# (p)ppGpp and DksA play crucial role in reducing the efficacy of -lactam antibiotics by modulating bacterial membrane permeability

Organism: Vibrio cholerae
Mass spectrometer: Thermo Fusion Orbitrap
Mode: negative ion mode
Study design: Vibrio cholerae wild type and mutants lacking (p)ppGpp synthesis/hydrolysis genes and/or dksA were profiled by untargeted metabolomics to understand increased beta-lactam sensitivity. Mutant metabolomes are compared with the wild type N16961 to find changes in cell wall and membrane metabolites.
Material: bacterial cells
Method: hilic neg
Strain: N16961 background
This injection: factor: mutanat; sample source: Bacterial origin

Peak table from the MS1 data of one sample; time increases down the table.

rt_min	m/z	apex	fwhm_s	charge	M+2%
7.44	897.5306	3.8e4	16	-	-
7.44	954.0401	3.5e4	11	-	-
7.44	225.1108	3.4e4	21	-	-
7.44	920.5489	3.4e4	11	-	-
7.44	222.1367	3.3e4	11	-	-
7.44	140.9470	3.2e4	20	-	-
7.44	913.0385	3.2e4	9	2	-
7.44	872.0385	3.2e4	13	-	-
7.44	978.0015	2.9e4	9	-	-
7.44	561.9814	2.9e4	16	-	-
7.44	765.9847	2.8e4	9	-	-
7.44	961.5499	2.8e4	7	-	-
7.44	595.4918	2.7e4	11	-	-
7.44	966.0222	2.7e4	7	-	-
7.44	855.4989	2.6e4	9	-	-
7.44	748.9454	2.5e4	18	-	-
7.44	764.9769	2.5e4	16	-	-
7.44	755.9534	2.4e4	18	-	-
7.44	471.7429	2.4e4	7	-	-
7.44	141.2010	2.3e4	20	-	-
7.44	414.0067	2.0e4	18	-	-
7.44	995.0427	1.9e4	13	-	-
7.44	756.0395	1.9e4	13	-	-
7.44	141.0453	1.7e4	11	-	-
7.44	617.2265	1.7e4	21	-	-
7.44	568.4876	1.7e4	14	-	-
7.44	140.0089	1.6e4	18	-	-
7.47	727.5215	5.6e4	9	-	-
7.47	198.9755	4.6e4	23	-	-
7.47	304.9561	4.5e4	13	-	-
7.47	825.9765	4.0e4	14	-	-
7.47	884.0187	4.0e4	11	-	-
7.47	673.0287	3.9e4	16	-	-
7.47	650.4907	3.9e4	13	-	-
7.47	879.5469	3.3e4	13	-	-
7.47	386.9306	3.1e4	18	-	-
7.47	942.9986	3.1e4	13	-	-
7.47	553.0117	2.9e4	18	-	-
7.47	838.5445	2.6e4	9	-	-
7.47	288.0083	2.0e4	13	-	-
7.47	822.9847	1.9e4	9	-	-
7.47	662.4713	1.9e4	14	-	-
7.47	621.4697	1.8e4	18	-	-
7.47	577.5665	1.8e4	13	-	-
7.47	304.9641	1.7e4	11	-	-
7.47	546.9797	1.6e4	16	-	-
7.50	322.0005	5.5e4	7	-	-
7.50	664.9841	5.4e4	13	-	-
7.50	716.9969	4.9e4	5	-	-
7.50	404.9980	4.9e4	9	-	-
7.50	141.0396	4.1e4	11	-	-
7.50	305.0857	3.9e4	18	-	-
7.50	942.9414	3.2e4	16	-	-
7.50	676.9649	3.1e4	16	-	-
7.50	528.9852	3.0e4	18	-	-
7.50	717.9668	3.0e4	18	-	-
7.50	222.9787	2.9e4	18	-	-
7.50	740.9582	2.4e4	11	-	-
7.50	860.9388	2.3e4	20	-	-
7.53	630.9602	3.2e4	5	-	-
7.53	346.9741	2.8e4	9	-	-
7.53	712.9637	2.8e4	7	-	-
7.53	84.9905	2.7e4	28	-	-
7.53	418.9744	2.2e4	5	-	-
7.53	606.9419	1.9e4	16	-	-
7.56	286.9739	3.0e4	5	-	-
7.56	204.9707	2.5e4	9	-	-
7.56	238.9682	2.1e4	16	-	-
7.56	466.9541	1.9e4	7	-	-
7.56	304.9401	1.2e4	7	-	-
7.56	614.9290	1.1e4	9	-	-
7.56	322.9683	9.9e3	5	-	-
7.59	344.9584	4.9e4	14	-	-
7.59	524.9386	2.3e4	18	-	-
7.59	384.9509	1.9e4	12	-	-
7.59	100.9855	1.8e4	14	-	-
7.59	222.9368	1.6e4	12	-	-
7.59	548.8998	9.3e3	12	-	-
7.59	368.9196	6.5e3	14	-	-
7.59	224.9339	5.7e3	14	-	-
7.59	500.9517	5.6e3	12	-	-
7.62	220.9447	2.7e4	23	-	-
7.62	302.9478	2.2e4	12	-	-
7.62	442.9356	1.8e4	19	-	-
7.62	118.9516	1.5e4	28	-	-
7.62	566.9232	1.3e4	14	-	-
7.62	119.9468	1.3e4	39	-	-
7.62	207.0463	9.8e3	7	-	-
7.62	418.9484	9.4e3	19	-	-
7.62	646.9344	9.1e3	12	-	-
7.62	117.9756	9.1e3	14	-	-
7.62	630.9031	8.4e3	11	-	-
7.62	289.0495	7.4e3	7	-	-
7.62	248.9396	7.1e3	16	-	-
7.62	524.9129	6.4e3	7	-	-
7.62	146.9658	6.0e3	42	-	-
7.62	76.9588	5.0e3	19	-	-
7.65	376.9637	1.8e4	44	-	-
7.65	320.9140	1.4e4	23	-	-
7.65	482.9280	1.4e4	14	-	-
7.65	74.9617	1.3e4	27	-	-
7.65	458.9669	1.3e4	23	-	-
7.65	402.9170	1.1e4	18	-	-
7.65	564.9312	1.0e4	12	-	-
7.65	484.9199	1.0e4	16	-	-
7.65	664.9013	7.3e3	9	-	-
7.65	606.8594	6.7e3	14	-	-
7.65	338.9426	6.5e3	25	-	-
7.65	646.8770	5.7e3	16	-	-
7.65	524.8558	5.4e3	9	-	-
7.65	502.8915	5.4e3	18	-	-
7.65	124.0421	5.4e3	7	-	-
7.68	336.9453	1.5e4	27	-	-
7.68	500.8939	1.3e4	23	-	-
7.68	582.8970	1.2e4	16	-	-
7.68	458.8836	7.5e3	27	-	-
7.68	540.8868	7.2e3	16	-	-
7.68	622.8328	5.9e3	14	-	-
7.68	466.8967	5.6e3	21	-	-
7.68	196.9001	5.3e3	27	-	-
7.68	404.9146	4.9e3	12	-	-
7.71	400.9249	1.2e4	21	-	-
7.71	598.8712	9.6e3	27	-	-
7.71	622.9159	9.0e3	25	-	-
7.71	180.8399	8.0e3	25	-	-
7.71	580.9050	6.6e3	28	-	-
7.71	556.8607	5.7e3	35	-	-
7.71	264.9535	5.4e3	28	-	-
7.71	96.9219	5.1e3	16	-	-
7.71	662.9083	4.9e3	16	-	-
7.71	638.8640	4.9e3	16	-	-
7.71	540.8295	4.8e3	25	-	-
7.74	133.0141	3.4e4	12	-	-
7.74	238.9108	2.2e4	44	-	-
7.74	516.8680	1.2e4	28	-	-
7.74	540.9126	1.1e4	30	-	-
7.74	434.9223	9.0e3	34	-	-
7.74	302.8905	8.0e3	37	-	-
7.74	394.8462	7.7e3	16	-	-
7.74	420.8884	6.3e3	27	-	-
7.74	312.9009	6.2e3	37	-	-
7.74	680.8749	6.1e3	14	-	-
7.74	356.8906	4.9e3	23	-	-
7.74	516.9255	4.9e3	14	-	-
7.77	374.2451	3.6e4	126	-	-
7.77	352.9193	1.8e4	44	-	-
7.77	318.9218	1.6e4	46	-	-
7.77	298.9318	7.0e3	28	-	-
7.77	146.0457	6.8e3	113	-	-
7.77	482.8707	6.6e3	21	-	-
7.77	278.9034	6.0e3	25	-	-
7.77	171.0661	5.5e3	18	-	-
7.77	256.9393	5.2e3	51	-	-
7.77	580.8478	4.7e3	19	-	-
7.80	89.0242	5.1e4	21	-	-
7.80	98.9667	4.5e4	18	-	-
7.80	360.9324	2.9e4	44	-	-
7.80	169.8771	1.9e4	788	-	-
7.80	254.9422	1.2e4	41	-	-
7.80	338.8853	7.7e3	46	-	-
7.80	264.9136	5.9e3	81	-	-
7.80	518.8656	5.4e3	34	-	-
7.80	638.8069	5.4e3	25	-	-
7.80	120.9486	5.3e3	30	-	-
7.80	600.8690	5.0e3	19	-	-
7.80	454.8677	4.9e3	27	-	-
7.83	134.0471	4.8e4	85	-	-
7.83	94.9249	2.7e4	80	-	-
7.83	418.8909	1.4e4	30	-	-
7.83	435.2697	1.1e4	156	-	-
7.83	143.9154	7.2e3	34	-	-
7.83	384.8936	7.2e3	14	-	-
7.83	574.8272	6.7e3	28	-	-
7.83	478.9120	6.3e3	16	-	-
7.83	280.9085	6.2e3	74	-	-
7.83	380.9350	5.7e3	28	-	-
7.83	296.8747	4.8e3	37	-	-
7.86	134.8945	3.0e4	25	-	-
7.86	336.8880	2.0e4	51	-	-
7.86	241.2174	1.5e4	209	-	-
7.86	376.8805	7.2e3	37	-	-
7.86	111.0086	6.6e3	133	-	-
7.86	400.8676	6.5e3	42	-	-
7.86	134.8647	6.4e3	181	-	-
7.86	494.8207	6.1e3	35	-	-
7.86	638.8898	5.8e3	51	-	-
7.86	390.2946	5.8e3	239	-	-
7.86	171.0063	5.5e3	58	-	-
7.89	157.1233	3.2e4	46	-	-
7.89	416.8989	1.1e4	44	-	-
7.89	232.9755	9.3e3	158	-	-
7.89	240.9080	8.2e3	35	-	-
7.89	498.9021	7.7e3	41	-	-
7.89	474.8575	6.5e3	41	-	-
7.89	177.0920	6.3e3	172	-	-
7.89	372.8645	6.1e3	48	-	-
7.92	92.9278	3.4e4	30	-	-
7.92	458.9095	1.3e4	46	-	-
7.92	474.9408	1.1e4	32	-	-
7.92	294.8773	1.0e4	39	-	-
7.92	534.8398	7.3e3	12	-	-
7.92	346.0561	7.3e3	81	-	-
7.92	396.9089	6.4e3	44	-	-
7.94	98.9666	4.6e4	7	-	-
7.94	236.9186	2.6e4	112	-	-
7.94	614.8455	9.6e3	50	-	-
7.94	417.3224	9.3e3	149	-	-
7.94	556.8866	8.5e3	50	-	-
7.94	375.2485	8.4e3	124	-	-
7.94	115.0035	7.9e3	69	-	-
7.94	154.9281	6.5e3	92	-	-
7.94	131.0348	6.1e3	283	-	-
7.94	436.9198	5.4e3	18	-	-
7.94	470.8415	5.4e3	60	-	-
7.97	280.9274	9.0e3	30	-	-
7.97	450.8963	8.8e3	69	-	-
7.97	259.0226	5.7e3	76	-	-
7.97	492.8236	5.4e3	18	-	-
7.97	214.9495	5.0e3	74	-	-
7.97	428.8492	5.0e3	97	-	-
8.00	378.8856	8.4e3	200	-	-
8.00	312.8435	7.4e3	66	-	-
8.00	191.1077	6.7e3	168	-	-
8.00	572.8347	6.4e3	44	-	-
8.00	147.0298	5.7e3	241	-	-
8.03	115.0763	3.5e4	90	-	-
8.03	338.9890	1.9e4	92	-	-
8.03	154.0621	1.4e4	78	-	-
8.03	426.8519	6.3e3	53	-	-
8.03	279.2331	5.9e3	197	-	-
8.03	213.1861	5.7e3	46	-	-
8.06	116.0715	1.7e4	742	-	-
8.06	176.8433	1.7e4	289	-	-
8.06	354.9167	6.9e3	35	-	-
8.06	339.2002	6.1e3	25	-	-
8.06	535.0849	5.6e3	12	-	-
8.06	494.8863	4.9e3	30	-	-
8.09	92.9278	3.0e4	163	-	-
8.09	78.9589	1.4e4	76	-	-
8.09	158.9949	1.3e4	533	-	-
8.09	328.8749	9.0e3	48	-	-
8.09	410.8203	8.9e3	27	-	-
8.09	474.8000	7.2e3	44	-	-
8.09	314.8407	5.2e3	46	-	-
8.09	276.9499	5.1e3	25	-	-
8.09	135.8947	5.1e3	50	-	-
8.09	143.9784	4.8e3	57	-	-
8.12	132.8677	9.5e3	133	-	-
8.12	318.8644	7.6e3	191	-	-
8.12	590.8018	6.4e3	39	-	-
8.12	556.8030	6.3e3	35	-	-
8.12	157.0511	5.3e3	23	-	-
8.15	112.0402	6.0e3	18	-	-
8.15	412.8178	6.0e3	62	-	-
8.18	278.9293	4.5e4	218	-	-
8.18	115.0399	3.6e4	14	-	-
8.18	352.8619	2.3e4	413	-	-
8.18	256.8821	1.2e4	145	-	-
8.18	180.8400	1.1e4	42	-	-
8.18	532.8420	1.0e4	115	-	-
8.18	165.0407	9.6e3	81	-	-
8.18	220.8873	7.9e3	48	-	-
8.18	510.7948	6.2e3	83	-	-
8.18	248.8688	4.8e3	168	-	-
8.18	158.0902	4.8e3	27	-	-
8.21	191.0197	2.2e4	110	-	-
8.21	294.9605	1.7e4	299	-	-
8.21	434.8647	1.4e4	50	-	-
8.21	232.8374	7.3e3	122	-	-
8.21	436.8625	6.3e3	76	-	-
8.21	394.8524	5.4e3	42	-	-
8.21	592.8635	4.7e3	28	-	-
8.24	98.9667	5.0e4	30	-	-
8.24	118.9694	3.9e4	106	-	-
8.24	392.8545	8.7e3	44	-	-
8.24	490.8316	6.8e3	87	-	-
8.24	330.8719	5.1e3	50	-	-
8.27	270.9161	1.3e4	708	-	-
8.27	230.8403	9.8e3	191	-	-
8.27	596.8219	5.1e3	41	-	-
8.27	498.8446	4.8e3	35	-	-
8.30	171.1026	3.1e4	73	-	-
8.30	254.8848	2.9e4	356	-	-
8.30	159.1138	7.3e3	7	-	-
8.30	290.8614	6.5e3	106	-	-
8.30	514.8759	6.4e3	83	-	-
8.30	221.0668	4.8e3	21	-	-
8.33	334.8958	1.6e4	179	-	-
8.33	330.8148	1.0e4	218	-	-
8.33	71.0136	7.4e3	87	-	-
8.33	312.8487	6.3e3	181	-	-
8.33	155.0712	5.3e3	67	-	-
8.33	136.9910	5.0e3	113	-	-
8.36	508.7978	6.7e3	83	-	-
8.36	606.7763	5.0e3	73	-	-
8.36	476.8627	5.0e3	92	-	-
8.39	310.8513	1.2e4	257	-	-
8.39	388.8384	6.6e3	81	-	-
8.39	466.7869	4.9e3	62	-	-
8.42	158.0821	4.8e3	39	-	-
8.45	130.0872	2.0e4	394	-	-
8.45	106.0409	1.5e4	404	-	-
8.45	426.7942	9.0e3	27	-	-
8.45	132.0566	5.6e3	19	-	-
8.48	376.9063	2.2e4	701	-	-
8.48	128.0352	1.4e4	494	-	-
8.48	212.8741	8.7e3	87	-	-
8.48	99.0086	7.2e3	73	-	-
8.48	473.2183	7.1e3	23	-	-
8.48	412.8829	6.5e3	51	-	-
8.51	203.0569	2.5e4	12	-	-
8.51	246.0499	1.3e4	14	-	-
8.51	153.0304	6.0e3	227	-	-
8.51	194.9058	5.8e3	23	-	-
8.53	243.0754	5.6e4	11	1	-
8.53	227.1014	4.7e4	12	1	-
8.53	133.0141	4.6e4	85	-	-
8.53	165.0192	2.4e4	687	-	-
8.53	219.0309	2.4e4	14	-	-
8.53	230.0760	9.1e3	19	-	-
8.53	221.0280	8.3e3	11	-	-
8.53	205.0539	7.5e3	9	-	-
8.53	146.0950	7.3e3	11	-	-
8.53	185.0907	6.4e3	14	-	-
8.53	326.1879	5.9e3	182	-	-
8.53	229.0597	5.7e3	14	-	-
8.56	387.2755	7.9e3	179	-	-
8.56	245.0547	7.8e3	16	-	-
8.59	136.0402	6.6e3	85	-	-
8.62	131.0824	2.6e4	16	-	-
8.62	178.8429	1.6e4	252	-	-
8.62	247.0371	8.9e3	11	-	-
8.62	255.1076	8.7e3	16	-	-
8.62	246.8716	6.9e3	245	-	-
8.62	231.0631	5.7e3	9	-	-
8.62	85.0293	5.5e3	46	-	-
8.62	107.0249	5.1e3	81	-	-
8.62	227.9829	5.1e3	48	-	-
8.62	167.0713	4.8e3	25	-	-
8.65	271.0816	1.1e4	14	-	-
8.65	490.9147	9.3e3	35	-	-
8.65	73.0293	9.0e3	78	-	-
8.65	215.0328	6.0e3	25	-	-
8.65	486.8156	5.1e3	48	-	-
8.68	370.8907	8.3e3	278	-	-
8.68	336.9712	4.9e3	37	-	-
8.71	380.8894	5.1e3	149	-	-
8.74	225.1861	5.2e3	76	-	-
8.77	115.0399	3.5e4	62	-	-
8.77	135.8946	6.2e3	46	-	-
8.77	130.9571	5.3e3	207	-	-
8.77	134.9444	4.7e3	74	-	-
8.80	354.8593	1.3e4	236	-	-
8.80	408.8284	9.3e3	136	-	-
8.83	141.0920	5.8e3	145	-	-
8.86	108.9018	4.6e4	57	-	-
8.86	101.0242	4.0e4	30	-	-
8.86	157.1233	3.0e4	35	-	-
8.86	114.0559	5.1e3	177	-	-
8.89	180.8400	9.4e3	66	-	-
8.89	170.9021	9.1e3	165	-	-
8.89	145.0504	6.0e3	85	-	-
8.92	490.7740	5.9e3	120	-	-
8.95	306.8353	7.1e3	69	-	-
8.95	211.1339	4.8e3	16	-	-
8.98	312.9269	5.5e3	103	-	-
8.98	354.8411	4.9e3	44	-	-
9.04	167.0713	5.3e3	19	-	-
9.07	330.8798	8.7e3	39	-	-
9.10	548.8159	1.3e4	55	-	-
9.10	314.9058	8.5e3	115	-	-
9.10	604.7828	5.1e3	34	-	-
9.10	510.8601	5.0e3	106	-	-
9.10	654.8638	4.8e3	64	-	-
9.13	98.9667	5.5e4	43	-	-
9.13	194.9466	1.3e4	166	-	-
9.13	344.8487	9.7e3	62	-	-
9.13	526.7689	8.3e3	25	-	-
9.15	630.8199	6.5e3	46	-	-
9.15	220.7929	5.1e3	85	-	-
9.15	482.7610	4.8e3	30	-	-
9.18	372.8127	6.2e3	60	-	-
9.21	368.8932	1.6e4	340	-	-
9.21	178.8403	1.1e4	39	-	-
9.24	101.0242	3.9e4	27	-	-
9.24	224.1657	1.7e4	472	-	-
9.24	213.1860	5.6e3	119	-	-
9.24	155.0712	4.7e3	64	-	-
9.27	143.0712	3.6e4	140	-	-
9.27	169.0869	5.4e3	106	-	-
9.27	157.0512	4.9e3	62	-	-
9.30	98.9667	5.4e4	21	-	-
9.30	157.0869	3.3e4	244	-	-
9.30	171.1026	3.2e4	51	-	-
9.30	514.8185	7.0e3	55	-	-
9.33	452.8365	9.7e3	167	-	-
9.33	524.7715	7.6e3	55	-	-
9.33	128.9594	7.2e3	108	-	-
9.33	542.7430	5.6e3	44	-	-
9.36	297.1532	1.7e4	410	-	-
